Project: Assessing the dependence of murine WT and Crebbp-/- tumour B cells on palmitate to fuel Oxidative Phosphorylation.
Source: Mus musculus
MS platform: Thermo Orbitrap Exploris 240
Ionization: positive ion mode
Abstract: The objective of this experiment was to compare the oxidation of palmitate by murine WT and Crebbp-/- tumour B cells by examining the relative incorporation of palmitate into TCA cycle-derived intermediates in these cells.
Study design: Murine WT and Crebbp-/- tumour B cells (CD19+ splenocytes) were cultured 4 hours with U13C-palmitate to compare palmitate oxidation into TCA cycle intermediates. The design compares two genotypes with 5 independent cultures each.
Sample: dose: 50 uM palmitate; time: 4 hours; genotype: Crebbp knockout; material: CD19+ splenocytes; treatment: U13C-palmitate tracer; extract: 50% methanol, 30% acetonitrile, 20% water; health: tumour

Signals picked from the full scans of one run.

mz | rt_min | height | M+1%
220.118 | 1.64 | 1.6e6 | 9
194.085 | 1.66 | 3.4e6 | 7
194.118 | 1.66 | 3.0e6 | -
212.095 | 1.67 | 1.2e8 | 8
104.071 | 1.67 | 8.8e6 | 5
234.077 | 1.69 | 9.4e6 | -
104.071 | 1.72 | 8.7e6 | 5
369.352 | 1.73 | 2.3e6 | 31
234.077 | 1.76 | 9.6e6 | 8
112.087 | 1.76 | 2.0e6 | 6
423.183 | 1.78 | 2.2e6 | 15
100.076 | 1.81 | 5.0e6 | -
445.165 | 1.81 | 2.6e6 | 14
185.128 | 1.90 | 1.7e6 | -
326.378 | 1.97 | 3.4e6 | 22
123.055 | 2.03 | 2.4e6 | 7
100.076 | 2.06 | 5.1e6 | -
104.071 | 2.10 | 3.5e6 | -
100.076 | 2.24 | 5.3e6 | -
85.076 | 2.34 | 1.2e6 | -
100.076 | 2.37 | 5.4e6 | -
122.097 | 2.41 | 2.8e6 | -
108.081 | 2.52 | 2.0e6 | -
703.575 | 2.54 | 1.8e6 | 40
150.128 | 2.54 | 1.7e6 | 12
161.107 | 2.55 | 1.3e7 | 12
98.071 | 2.55 | 1.7e6 | -
85.076 | 2.57 | 4.5e6 | -
147.092 | 2.58 | 8.2e6 | 11
100.076 | 2.58 | 6.1e6 | -
175.123 | 2.58 | 5.5e6 | 12
122.097 | 2.58 | 4.5e6 | 9
108.081 | 2.58 | 2.3e6 | 8
136.112 | 2.58 | 2.2e6 | 11
164.143 | 2.58 | 2.0e6 | -
400.244 | 2.58 | 1.5e6 | -
496.340 | 2.60 | 4.3e7 | 27
524.371 | 2.60 | 3.0e7 | 30
400.342 | 2.60 | 4.4e6 | 25
522.356 | 2.60 | 2.9e6 | 28
510.356 | 2.60 | 2.3e6 | 29
416.396 | 2.60 | 2.1e6 | -
482.324 | 2.60 | 1.7e6 | 26
151.097 | 2.60 | 1.6e6 | -
244.191 | 2.60 | 1.4e6 | 12
298.097 | 2.61 | 1.7e7 | 11
239.139 | 2.61 | 6.7e6 | 11
228.123 | 2.61 | 3.3e6 | -
96.045 | 2.61 | 2.5e6 | -
124.059 | 2.61 | 1.8e6 | -
482.361 | 2.61 | 1.7e6 | -
260.186 | 2.61 | 1.7e6 | -
343.296 | 2.61 | 1.6e6 | 20
287.233 | 2.61 | 1.4e6 | -
170.092 | 2.61 | 1.3e6 | -
187.108 | 2.61 | 1.2e6 | -
326.378 | 2.63 | 4.4e7 | 23
118.086 | 2.63 | 9.8e6 | 5
185.097 | 2.63 | 7.1e6 | -
171.113 | 2.63 | 3.9e6 | -
104.071 | 2.66 | 4.0e6 | -
332.331 | 2.67 | 4.6e6 | 26
234.077 | 2.67 | 2.6e6 | -
112.087 | 2.67 | 1.4e6 | -
85.076 | 2.67 | 1.3e6 | -
170.081 | 2.69 | 1.4e6 | 9
104.071 | 2.72 | 3.8e6 | -
112.087 | 2.72 | 1.4e6 | -
214.091 | 2.75 | 1.5e6 | -
234.077 | 2.77 | 2.8e6 | -
100.076 | 2.78 | 4.9e6 | -
104.071 | 2.81 | 3.5e6 | -
214.091 | 2.83 | 1.5e6 | -
304.300 | 2.86 | 8.2e6 | 23
104.071 | 2.88 | 3.9e6 | -
234.077 | 2.88 | 2.8e6 | -
112.087 | 2.88 | 1.4e6 | -
175.123 | 2.91 | 1.3e6 | -
100.076 | 2.95 | 4.8e6 | -
234.077 | 2.95 | 2.8e6 | -
220.118 | 2.95 | 1.9e6 | 9
214.091 | 2.99 | 1.5e6 | -
104.071 | 3.00 | 3.8e6 | -
204.123 | 3.10 | 1.6e6 | -
268.104 | 3.11 | 2.4e6 | 12
104.071 | 3.13 | 3.4e6 | -
100.076 | 3.17 | 5.3e6 | -
175.123 | 3.20 | 1.3e6 | -
104.071 | 3.25 | 3.6e6 | -
161.107 | 3.39 | 2.6e6 | -
175.123 | 3.39 | 1.4e6 | -
85.076 | 3.45 | 1.6e6 | -
104.071 | 3.50 | 4.0e6 | -
204.123 | 3.53 | 4.2e6 | -
218.139 | 3.53 | 2.6e6 | -
104.071 | 3.58 | 3.9e6 | -
234.077 | 3.59 | 2.1e6 | -
175.123 | 3.61 | 1.4e6 | -
161.107 | 3.62 | 2.7e6 | -
214.091 | 3.62 | 1.6e6 | -
